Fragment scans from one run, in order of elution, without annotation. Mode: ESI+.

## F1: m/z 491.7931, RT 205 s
89.0601[1000]
133.0858[679]
134.0908[150]
166.0907[355]
177.1122[486]
188.1028[555]
193.0533[334]
194.0552[138]
210.1168[192]
221.1438[163]
232.1325[161]
237.0717[209]
276.1580[211]
476.2244[173]
480.7956[140]
481.3105[182]
483.2800[685]
483.7784[271]

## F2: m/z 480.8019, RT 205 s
80.0527[176]
89.0615[1000]
102.0709[107]
103.0400[213]
133.0856[709]
144.0799[156]
166.0936[147]
175.0948[176]
177.1105[490]
188.1045[127]
199.1241[124]
210.1146[268]
221.1402[182]
241.0970[124]
265.1681[127]
317.1623[109]
370.2129[112]
479.2540[112]

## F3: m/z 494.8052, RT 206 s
89.0598[905]
102.0695[196]
117.0893[119]
124.0807[182]
131.0700[78]
133.0856[1000]
146.0940[62]
155.0995[247]
177.1127[769]
178.1158[78]
193.0509[106]
199.1265[211]
210.1163[84]
221.1380[64]
265.1634[74]
276.1596[88]
398.3392[70]
493.1785[68]

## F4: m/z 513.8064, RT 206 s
89.0598[609]
133.0857[1000]
144.0789[110]
166.0909[273]
177.1118[436]
188.1036[242]
210.1177[234]
221.1385[198]
232.1319[324]
243.1481[126]
254.1439[208]
265.1675[140]
483.2837[110]
502.8177[134]
505.2909[549]
505.7966[357]
511.1909[122]
511.3257[138]

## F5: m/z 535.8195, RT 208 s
89.0592[1000]
133.0856[664]
144.0768[280]
177.1087[475]
188.1068[137]
193.0496[803]
210.1151[208]
221.1373[327]
232.1300[350]
237.0777[229]
254.1548[179]
516.8160[159]
519.2490[280]
525.0724[121]
525.3306[262]
527.3049[509]
527.8046[278]
535.8119[612]

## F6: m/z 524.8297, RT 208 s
80.0549[119]
89.0597[811]
102.0694[90]
133.0852[1000]
144.0799[222]
155.1000[182]
166.0907[227]
168.1070[85]
177.1125[370]
199.1274[206]
210.1191[121]
221.1398[191]
232.1318[110]
243.1436[94]
265.1668[134]
283.1702[88]
505.7812[85]
523.2707[332]

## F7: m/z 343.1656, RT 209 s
89.0569[70]
122.0755[50]
143.0921[77]
145.0520[55]
189.1168[62]
207.0278[72]
220.0129[60]
238.9913[55]
239.1802[57]
241.1174[60]
259.2218[72]
262.0151[72]
284.7295[80]
297.1469[72]
324.1816[55]
341.1939[60]
341.2686[80]
343.1687[1000]

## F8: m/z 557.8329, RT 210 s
89.0588[496]
111.0376[167]
133.0845[1000]
135.0901[174]
144.0823[182]
177.1131[209]
232.1258[326]
243.1526[205]
254.1441[523]
399.2698[178]
546.8460[465]
549.3173[496]
549.8210[678]
550.3282[337]
555.3575[240]
555.8648[291]
556.2571[171]
557.8333[764]

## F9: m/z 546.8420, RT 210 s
89.0603[844]
117.0888[132]
133.0859[1000]
144.0779[155]
155.0987[101]
166.0908[158]
177.1120[373]
188.0995[153]
199.0953[101]
199.1284[229]
210.1204[184]
221.1452[212]
232.1280[147]
243.1537[127]
252.1726[127]
265.1632[86]
506.2238[86]
545.2706[242]

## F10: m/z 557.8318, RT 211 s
89.0598[1000]
133.0851[763]
144.0783[225]
166.0895[365]
177.1107[481]
188.1043[260]
210.1181[412]
221.1399[384]
232.1282[288]
254.1459[256]
276.1548[239]
546.8377[334]
547.3403[248]
549.3212[891]
549.8206[393]
550.3270[286]
555.8572[353]
557.8329[859]

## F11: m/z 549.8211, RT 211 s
89.0591[1000]
107.0716[84]
133.0857[894]
134.0934[100]
144.0775[264]
146.0942[188]
177.1129[443]
188.1049[215]
191.1412[80]
210.1193[286]
221.1403[157]
232.1277[206]
243.1593[146]
252.1701[109]
254.1431[78]
283.1746[80]
347.1191[84]
548.0578[100]

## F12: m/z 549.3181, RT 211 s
89.0597[849]
90.0579[116]
102.0648[94]
133.0851[1000]
144.0739[178]
166.0901[264]
177.1108[472]
188.1019[267]
193.0484[135]
199.1258[178]
210.1138[348]
221.1390[113]
252.1743[111]
254.1479[172]
265.1681[143]
477.7235[108]
546.8430[146]
549.3202[178]

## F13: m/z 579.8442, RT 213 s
89.0579[610]
133.0864[969]
177.1135[480]
188.1021[348]
193.0482[390]
210.1175[189]
221.1387[233]
232.1274[403]
276.1583[486]
549.3162[203]
563.2667[187]
568.8574[528]
569.3545[348]
571.3334[912]
571.8340[870]
572.3572[170]
577.3633[222]
579.8465[1000]

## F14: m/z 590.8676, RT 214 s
87.0456[233]
89.0585[693]
133.0858[1000]
144.0759[302]
155.1012[100]
177.1122[711]
188.1042[230]
221.1404[437]
243.1549[137]
265.1630[105]
318.2094[109]
373.2250[98]
375.1991[95]
383.7412[100]
582.3577[181]
582.8585[191]
589.3192[279]
590.8669[163]

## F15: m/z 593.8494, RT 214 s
87.0455[109]
89.0593[1000]
102.0690[115]
133.0860[675]
134.0927[212]
144.0753[119]
166.0907[333]
177.1105[388]
188.1036[155]
210.1217[302]
221.1401[317]
230.1559[174]
232.1311[185]
254.1456[168]
274.1723[113]
287.1807[138]
582.3474[119]
590.8765[147]

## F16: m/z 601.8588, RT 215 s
89.0578[468]
133.0859[567]
134.0919[116]
144.0790[301]
166.0909[266]
177.1110[264]
188.1092[266]
221.1400[199]
341.1962[111]
397.2434[93]
567.2944[93]
590.8807[206]
591.3745[224]
593.3460[424]
593.8494[111]
599.3814[127]
599.8567[113]
601.8617[1000]

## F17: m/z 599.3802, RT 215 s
80.0561[177]
87.0404[111]
89.0596[1000]
133.0855[674]
177.1075[165]
178.1150[126]
188.1044[258]
232.1291[114]
254.1290[108]
259.0991[108]
276.1555[302]
284.1546[135]
339.7183[108]
390.0768[114]
435.2256[126]
590.8665[416]
593.3434[263]
593.8470[260]

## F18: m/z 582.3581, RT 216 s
89.0601[1000]
90.0644[93]
102.0665[132]
121.0620[96]
124.0792[219]
133.0877[556]
135.1039[87]
155.0947[163]
177.1131[520]
199.1308[289]
221.1372[180]
265.1628[143]
307.0647[96]
309.1869[180]
540.9036[104]
554.3215[101]
558.0138[90]
580.2783[115]

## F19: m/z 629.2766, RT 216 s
131.0870[34]
193.0906[37]
221.1437[33]
247.0630[39]
304.1787[33]
314.1848[32]
375.1176[33]
404.1023[33]
420.7242[35]
469.0876[37]
526.9732[33]
604.8431[44]
623.3214[40]
625.5389[33]
626.3501[1000]
626.8541[552]
627.3512[215]
629.2771[710]

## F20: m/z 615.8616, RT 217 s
87.0426[117]
89.0597[1000]
133.0633[115]
133.0845[588]
166.0893[256]
177.1122[467]
188.1019[145]
200.1370[171]
210.1160[115]
221.1368[203]
245.9346[183]
254.9279[122]
287.1776[171]
287.9492[154]
289.9502[149]
393.9670[132]
604.8715[128]
612.8740[186]

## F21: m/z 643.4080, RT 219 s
89.0596[1000]
133.0873[957]
134.0881[191]
144.0850[265]
166.0902[148]
177.1118[205]
221.1368[168]
232.1363[131]
274.1870[138]
361.7226[252]
582.0241[161]
634.8879[399]
635.3967[335]
635.8961[339]
637.3755[174]
637.8809[289]
641.3517[151]
643.4169[480]

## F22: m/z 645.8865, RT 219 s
89.0613[751]
133.0862[755]
134.0886[236]
166.0889[253]
221.1361[397]
233.1337[215]
243.1530[338]
439.2554[262]
634.8934[451]
635.3370[312]
635.4008[312]
635.9122[228]
637.3712[325]
637.8743[279]
643.4133[726]
643.9152[544]
644.0106[831]
645.8878[1000]

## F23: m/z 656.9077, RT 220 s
89.0597[524]
124.0827[109]
133.0839[1000]
135.0894[106]
155.1063[112]
177.1122[169]
188.1048[218]
199.1318[158]
221.1318[226]
229.0694[103]
243.1492[169]
254.1427[112]
311.6779[117]
340.0555[120]
648.3983[112]
648.9128[117]
655.3541[163]
656.9048[172]

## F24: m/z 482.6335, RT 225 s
80.0541[116]
89.0595[1000]
102.0671[255]
124.0814[146]
133.0851[918]
146.0908[139]
155.0999[320]
157.0045[119]
166.0025[143]
177.1093[446]
188.1039[208]
199.1283[197]
221.1442[214]
283.1759[119]
287.1703[133]
377.1573[177]
431.1164[153]
472.2888[129]

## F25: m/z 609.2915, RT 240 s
118.0632[130]
120.0814[315]
177.1096[102]
180.1441[104]
203.0784[143]
208.1270[208]
221.0938[1000]
222.0964[198]
222.1384[107]
265.0824[125]
270.1068[107]
299.1335[102]
303.6763[104]
382.2386[94]
428.2141[924]
429.2217[450]
606.3121[128]
609.2965[258]

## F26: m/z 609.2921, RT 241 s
103.0521[200]
120.0792[254]
178.1059[166]
180.1324[149]
208.1295[247]
209.1298[159]
211.0029[115]
221.0921[1000]
222.0928[271]
328.2062[105]
339.1336[112]
353.1756[139]
409.1471[139]
413.2099[112]
428.2156[444]
429.2214[366]
430.2195[105]
609.2855[220]

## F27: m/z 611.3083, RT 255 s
109.0724[72]
120.0802[570]
121.0827[72]
133.0916[75]
135.1153[77]
146.0627[112]
168.1039[219]
182.1554[107]
210.1506[266]
221.0918[638]
222.0983[80]
293.1886[374]
294.1911[136]
311.1147[87]
430.2329[1000]
431.2407[143]
608.3888[86]
611.3045[234]

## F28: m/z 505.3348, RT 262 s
80.9504[25]
121.1044[21]
188.8104[16]
227.1673[17]
250.1618[17]
272.2994[18]
289.0514[15]
297.2623[14]
298.1753[17]
383.2197[19]
411.0031[15]
422.3219[16]
439.3288[20]
443.0719[19]
460.1759[15]
495.5496[22]
502.3853[15]
505.3318[1000]

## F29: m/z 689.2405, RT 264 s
174.9906[63]
189.0435[86]
193.0557[60]
209.0522[68]
215.0327[121]
237.0646[55]
287.1622[63]
320.0954[63]
444.0984[91]
487.1600[83]
489.2440[63]
522.7689[71]
578.1992[88]
583.1577[73]
613.2809[83]
624.0541[58]
631.3375[63]
689.2414[1000]

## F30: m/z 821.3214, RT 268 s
185.1008[81]
215.0280[126]
236.0617[79]
351.2383[84]
385.0876[79]
412.1425[84]
474.1479[76]
532.9567[81]
587.0261[93]
789.3871[81]
797.2476[87]
799.0134[79]
799.9697[79]
800.3354[115]
805.3080[87]
817.3996[101]
818.3938[110]
821.3239[1000]

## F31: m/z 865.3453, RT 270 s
149.0240[63]
193.0485[74]
215.0337[76]
239.0150[60]
239.1799[76]
281.9818[65]
346.1946[60]
360.0806[83]
394.2409[60]
462.9222[58]
577.2634[69]
578.1901[98]
644.0240[69]
673.3241[67]
701.3135[58]
820.4983[60]
845.8242[81]
865.3483[1000]

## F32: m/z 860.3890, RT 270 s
169.0198[221]
172.0903[184]
193.0519[163]
215.0277[263]
242.2852[174]
313.0046[216]
337.1605[200]
341.0623[247]
385.0917[1000]
386.0899[258]
429.1201[416]
473.0645[168]
473.1432[305]
750.3702[200]
780.9890[174]
827.3216[168]
857.4929[253]
860.3984[553]

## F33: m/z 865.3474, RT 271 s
117.0668[79]
165.1231[105]
191.9720[86]
249.1694[86]
286.8758[108]
295.1401[92]
349.1896[92]
369.1056[98]
373.1454[83]
388.1783[86]
508.2634[79]
554.3037[79]
556.2153[156]
711.6912[114]
743.8364[111]
767.5200[130]
771.2892[111]
865.3442[1000]

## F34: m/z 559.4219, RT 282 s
117.0911[536]
175.1334[1000]
219.0256[232]
233.1732[448]
237.1429[208]
362.2370[200]
367.2793[224]
394.2324[224]
449.1829[240]
458.2001[280]
467.7549[208]
493.2082[272]
498.3825[200]
506.2910[232]
541.3915[800]
542.4136[248]
544.4111[312]
556.3084[208]

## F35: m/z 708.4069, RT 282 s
130.0826[104]
146.0586[107]
228.1093[98]
282.9926[88]
298.2262[104]
300.1648[104]
330.9971[91]
339.0543[121]
363.1390[88]
409.0079[91]
415.7645[94]
416.2412[94]
571.3152[91]
648.2936[91]
681.5591[160]
704.7756[98]
705.4135[101]
708.4092[1000]

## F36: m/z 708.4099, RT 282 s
83.0507[75]
90.9758[67]
166.0898[85]
222.1814[65]
268.2281[62]
269.2248[79]
299.1370[62]
309.1230[69]
310.1759[129]
379.2749[69]
407.2420[77]
421.1792[108]
466.2110[102]
585.3995[81]
590.6033[81]
705.3998[131]
706.4001[88]
708.4094[1000]

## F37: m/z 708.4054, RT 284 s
107.0826[73]
112.0948[71]
176.1245[66]
177.1793[80]
204.1475[87]
214.1053[75]
226.1917[71]
336.1516[68]
421.1848[73]
428.9731[68]
439.7691[73]
466.2077[214]
479.2216[75]
561.0600[107]
704.3818[82]
705.3939[132]
706.4034[123]
708.4138[1000]

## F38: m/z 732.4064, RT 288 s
109.0677[172]
117.0529[117]
222.1847[102]
259.1085[125]
282.1087[102]
300.1423[133]
365.1640[113]
419.0743[152]
424.2057[168]
447.2971[121]
463.0234[172]
525.1445[113]
557.0673[113]
665.9633[121]
721.3912[125]
729.9311[102]
730.3419[129]
732.4052[1000]

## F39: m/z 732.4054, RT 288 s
107.9663[79]
277.0554[72]
283.1213[104]
295.6817[79]
314.1898[72]
342.9332[79]
413.1233[84]
472.3301[91]
493.0627[95]
546.5799[77]
553.0747[74]
593.8611[81]
605.9749[74]
683.1591[77]
688.9406[86]
716.3187[79]
729.3813[128]
732.4086[1000]

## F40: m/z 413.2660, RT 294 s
84.9580[72]
153.1277[85]
156.0613[116]
161.1361[82]
187.1495[82]
197.1601[116]
233.2237[89]
266.2817[78]
270.2498[150]
294.2411[143]
295.2491[99]
351.1686[109]
352.8462[75]
385.6989[109]
389.8467[99]
409.1569[99]
411.2105[160]
413.2630[1000]

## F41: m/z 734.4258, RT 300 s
155.0840[62]
170.0992[54]
214.1172[56]
228.1069[67]
303.1432[62]
321.1579[96]
335.9290[64]
343.1275[129]
417.2863[58]
430.1399[56]
447.2657[75]
451.1934[62]
466.2081[120]
686.0620[60]
718.2438[58]
732.4116[517]
732.4742[96]
734.4235[1000]

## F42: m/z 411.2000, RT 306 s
79.0535[75]
81.0674[83]
95.0853[64]
119.0869[71]
127.0304[64]
145.1024[78]
149.1324[90]
173.1377[71]
231.1293[85]
273.0796[68]
289.7398[80]
349.2053[94]
351.1759[118]
362.7210[92]
392.2824[99]
409.2158[106]
409.2516[97]
411.2024[1000]

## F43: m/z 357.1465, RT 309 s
149.0985[71]
214.0476[92]
223.0195[103]
266.2820[54]
295.2277[52]
318.0409[49]
318.1444[43]
326.0479[98]
342.3012[46]
355.1514[60]
355.2308[46]
355.2593[136]
357.1440[1000]

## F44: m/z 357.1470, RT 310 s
99.9853[73]
133.0630[98]
146.0831[64]
177.1012[55]
197.0991[52]
213.1264[64]
233.1002[76]
255.1730[83]
265.0505[83]
274.9885[76]
280.2563[64]
314.1753[64]
337.1882[95]
341.2480[55]
342.2895[52]
355.2181[86]
355.2842[64]
357.1458[1000]

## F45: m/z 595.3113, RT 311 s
118.0677[285]
120.0806[122]
133.0842[160]
133.9673[133]
146.0610[834]
176.0945[144]
203.0827[832]
204.0863[298]
212.1621[274]
265.0870[138]
282.1136[431]
310.2346[146]
327.1345[127]
331.2418[228]
339.1341[336]
357.2229[350]
384.1573[279]
595.3071[1000]

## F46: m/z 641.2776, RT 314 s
143.0834[88]
144.0951[103]
147.1183[60]
163.1474[71]
179.0206[65]
199.1449[172]
257.1924[101]
279.1687[62]
313.2773[69]
342.1732[62]
350.0401[67]
477.0415[62]
521.2344[222]
581.2521[125]
602.3769[78]
620.5127[84]
639.2944[306]
641.2770[1000]

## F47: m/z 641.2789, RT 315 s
117.0560[67]
129.0734[65]
133.0989[69]
144.0764[63]
189.1246[73]
199.1497[275]
209.0651[78]
367.0052[61]
382.7271[78]
401.1943[69]
459.2509[63]
521.2399[167]
581.2626[90]
582.2684[82]
582.8464[63]
583.2675[63]
639.3070[231]
641.2789[1000]

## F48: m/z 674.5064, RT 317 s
117.0903[953]
138.0516[219]
168.0960[234]
175.1259[469]
233.1733[227]
255.1599[312]
357.1482[484]
359.1533[227]
360.1472[227]
455.0705[234]
464.2465[375]
569.7529[234]
575.3186[266]
611.3394[242]
657.4324[227]
657.4683[641]
662.8576[234]
674.5148[1000]

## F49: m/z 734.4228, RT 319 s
112.0475[55]
146.0621[44]
169.0516[50]
201.1630[50]
214.1038[41]
218.1213[53]
305.1115[111]
360.2155[58]
379.2168[44]
424.6947[66]
466.2018[84]
467.2249[73]
468.2134[47]
661.7672[48]
683.0980[45]
703.3719[52]
732.3818[64]
734.4255[1000]

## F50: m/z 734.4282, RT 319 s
89.0650[84]
133.1040[80]
147.0400[82]
215.0762[73]
230.0399[77]
258.2591[73]
316.1580[80]
347.1563[102]
359.1495[71]
384.1915[84]
452.1870[87]
466.2069[102]
585.2422[75]
649.0283[68]
686.3459[77]
695.2913[75]
715.5042[77]
734.4293[1000]

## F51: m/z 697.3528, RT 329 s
171.1192[65]
177.0356[70]
193.9899[62]
198.1330[83]
245.1650[70]
265.1666[96]
350.1963[91]
354.2168[73]
357.1506[301]
370.2359[65]
371.1058[62]
371.1638[1000]
372.1663[101]
387.3229[73]
395.2094[65]
412.1931[78]
695.3245[88]
695.4577[78]

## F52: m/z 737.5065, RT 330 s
121.0986[68]
200.1492[82]
251.1706[84]
305.1568[73]
340.2010[66]
357.1389[84]
357.2126[97]
364.0897[79]
499.2286[102]
526.3687[73]
647.3121[86]
679.2962[73]
681.2791[73]
686.4200[84]
712.0204[95]
718.3516[73]
734.5345[82]
737.4976[1000]

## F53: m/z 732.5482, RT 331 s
117.0917[245]
121.1032[162]
175.1310[167]
233.1722[260]
236.0218[181]
238.1745[152]
254.1428[147]
297.1818[387]
304.2877[211]
330.0788[177]
369.2270[167]
440.2904[162]
493.3152[152]
542.8386[147]
657.3366[157]
716.5282[260]
721.3987[255]
732.5559[1000]

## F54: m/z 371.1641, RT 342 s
94.0280[68]
97.0569[63]
115.0829[70]
135.1180[68]
136.0824[48]
146.0801[50]
148.0860[44]
172.0161[57]
199.0431[63]
201.1549[54]
208.0106[41]
215.1479[68]
229.9262[44]
273.8707[52]
308.2598[48]
328.1982[41]
369.3061[63]
371.1606[1000]

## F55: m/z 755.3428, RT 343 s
131.0867[172]
133.0872[188]
162.0621[131]
171.0964[128]
184.0734[351]
236.7623[121]
442.9740[131]
453.2614[160]
513.2842[230]
550.3940[137]
612.9635[141]
693.2972[112]
693.3460[249]
695.3276[332]
696.3208[249]
753.3646[681]
753.4832[128]
755.3502[1000]

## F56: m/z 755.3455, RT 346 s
135.1187[118]
144.0753[134]
181.1023[109]
252.1020[109]
253.2042[121]
266.2851[165]
395.2105[121]
573.3038[193]
574.2995[140]
633.3097[143]
634.3362[242]
693.3400[124]
694.3409[112]
695.3239[214]
696.3437[134]
752.5379[112]
753.3713[687]
755.3539[1000]

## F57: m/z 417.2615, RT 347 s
84.9079[51]
144.0138[69]
145.1014[59]
150.9287[63]
152.9238[51]
155.0591[53]
159.0774[61]
161.1287[97]
173.0977[51]
245.0646[84]
255.2109[59]
276.1646[86]
279.1960[51]
295.2483[74]
361.0534[53]
405.4957[63]
415.3134[107]
417.2633[1000]

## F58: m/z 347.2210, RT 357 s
81.0713[99]
97.0981[96]
99.0807[82]
109.1025[70]
123.1075[73]
149.1288[143]
161.0677[152]
221.0688[79]
242.7681[73]
269.2163[146]
271.1885[94]
271.2213[82]
284.2585[76]
300.2535[73]
330.2690[70]
340.2296[73]
347.2187[1000]

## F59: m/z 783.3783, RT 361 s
81.0370[98]
133.0801[98]
237.1625[103]
265.1569[117]
309.1971[101]
483.2743[255]
541.3185[130]
601.3261[122]
602.3375[147]
603.3298[117]
640.5043[130]
698.5675[103]
721.3580[117]
723.3687[272]
724.3804[133]
780.3814[228]
781.4000[543]
783.3798[1000]

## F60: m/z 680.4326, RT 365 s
89.0596[424]
102.0700[257]
121.0646[274]
124.0834[219]
131.0673[229]
133.0874[1000]
146.0930[250]
147.0828[358]
166.0919[281]
175.0977[285]
177.1105[740]
191.0792[278]
247.2056[316]
301.8658[222]
407.2030[392]
676.9241[253]
678.4739[316]
680.4383[306]

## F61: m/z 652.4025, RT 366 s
85.1025[196]
87.0448[208]
89.0613[1000]
133.0856[746]
144.0753[145]
146.0914[143]
177.1131[349]
221.1399[462]
247.2078[153]
291.2351[298]
330.7422[159]
333.2164[159]
377.2516[169]
407.2051[361]
451.2252[151]
647.0695[157]
650.7443[206]
652.3965[609]

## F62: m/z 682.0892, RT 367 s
89.0602[528]
133.0862[1000]
134.0903[199]
165.0913[192]
166.0888[197]
177.1115[419]
188.1034[194]
210.1229[294]
221.1373[242]
247.2063[332]
248.2068[199]
291.2304[225]
407.2087[229]
451.2326[305]
675.0876[251]
680.0989[600]
680.4353[675]
682.0883[845]

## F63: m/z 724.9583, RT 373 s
87.0454[98]
89.0596[325]
121.0636[107]
133.0856[518]
166.0891[96]
177.1133[270]
221.1381[83]
243.1468[81]
247.2091[273]
248.2101[82]
291.2314[213]
451.2235[77]
713.9637[114]
714.4662[93]
716.4542[117]
722.4758[579]
722.9821[438]
724.9600[1000]

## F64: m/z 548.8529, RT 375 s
85.1001[363]
87.0452[217]
89.0603[1000]
121.0638[750]
127.1502[236]
133.0861[617]
155.0992[254]
165.0881[240]
166.0910[260]
177.1111[613]
210.1147[422]
248.2100[223]
291.2326[422]
433.2625[195]
477.2725[244]
540.3456[498]
541.3401[225]
548.8542[539]

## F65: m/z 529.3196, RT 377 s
85.1009[117]
89.0586[260]
121.0660[173]
133.0872[142]
177.1134[150]
209.1202[59]
221.1413[160]
227.2029[106]
247.2080[109]
248.2127[76]
265.1626[59]
291.2371[137]
455.2533[88]
518.3292[134]
518.8329[94]
526.8396[175]
527.3420[149]
529.3187[1000]

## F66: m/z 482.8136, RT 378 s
85.1010[742]
89.0583[564]
121.0622[1000]
133.0832[831]
144.0746[557]
155.0984[677]
165.0926[605]
199.1237[661]
210.1195[524]
225.1259[557]
235.1409[492]
247.2078[959]
254.1424[476]
411.2353[807]
411.7317[734]
474.3022[952]
474.7957[581]
481.2910[532]

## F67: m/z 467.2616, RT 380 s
84.0826[24]
109.0979[45]
121.0660[28]
149.0960[23]
149.1267[27]
188.0867[59]
223.2009[37]
287.2003[45]
347.2184[164]
348.2228[30]
383.6736[27]
407.2359[188]
408.2431[63]
448.2269[27]
464.3052[111]
465.2802[85]
465.3209[27]
467.2602[1000]

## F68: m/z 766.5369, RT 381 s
89.0603[349]
102.0725[56]
131.0683[55]
133.0858[201]
136.0904[50]
147.0896[51]
177.1106[178]
221.1398[55]
247.2065[165]
291.2358[223]
397.2717[286]
411.1658[56]
442.3437[53]
749.4976[172]
763.4185[143]
763.5122[153]
764.4855[60]
766.5265[1000]

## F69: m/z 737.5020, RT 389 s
87.0414[12]
89.0596[28]
133.0854[21]
184.0766[27]
323.2549[13]
325.2746[30]
437.2652[12]
557.3146[19]
617.3254[12]
677.3419[34]
717.5292[12]
733.5416[22]
734.4373[13]
734.5581[29]
734.9667[15]
735.3937[23]
735.4528[34]
737.5030[1000]

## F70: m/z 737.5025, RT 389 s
89.0593[26]
133.0889[6]
177.1103[6]
184.0739[8]
215.0909[5]
497.2760[10]
518.4314[5]
557.3177[10]
677.3525[12]
679.1946[6]
685.4878[6]
690.4589[5]
716.5139[11]
733.5499[19]
734.5480[27]
735.4431[11]
735.5365[7]
737.5034[1000]

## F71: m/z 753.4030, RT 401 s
133.0836[74]
147.1198[68]
157.1213[94]
453.3019[118]
511.3391[104]
513.3247[111]
573.3398[274]
633.3698[118]
634.3675[70]
691.4172[67]
693.3866[362]
694.3899[102]
750.4377[73]
750.4773[129]
750.5264[62]
751.4248[426]
751.5216[342]
753.4076[1000]

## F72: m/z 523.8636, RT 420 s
89.0589[684]
133.0845[1000]
155.1022[232]
164.0769[263]
177.1104[732]
188.1053[469]
210.1249[311]
221.0668[237]
221.1342[342]
243.1548[237]
320.1854[269]
403.2798[342]
417.2444[574]
417.7407[279]
428.2713[253]
515.3519[642]
515.8563[426]
523.8676[384]

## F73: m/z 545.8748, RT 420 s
81.0291[664]
89.0577[1000]
117.0912[394]
133.0849[623]
166.0898[394]
177.1130[680]
186.1228[590]
215.1569[385]
233.1731[369]
241.2539[410]
269.7062[377]
377.2175[394]
436.7727[582]
439.2585[517]
494.0049[361]
505.4121[361]
537.8606[541]
545.8751[729]

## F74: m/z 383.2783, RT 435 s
87.0651[49]
119.0859[60]
119.9745[56]
123.1144[60]
149.1284[45]
161.1323[43]
166.0984[45]
234.0699[39]
261.1805[60]
296.9640[45]
322.3107[51]
340.3226[58]
341.1890[43]
359.8821[47]
363.3190[49]
381.2627[71]
381.3264[64]
383.2760[1000]

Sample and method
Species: Homo sapiens
Instrument: maXis
Study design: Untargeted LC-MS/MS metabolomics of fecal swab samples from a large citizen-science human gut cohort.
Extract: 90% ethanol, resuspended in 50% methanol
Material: feces
Clinical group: unhealthy (not otherwise specified)
Data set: AmericanGut3K dataset
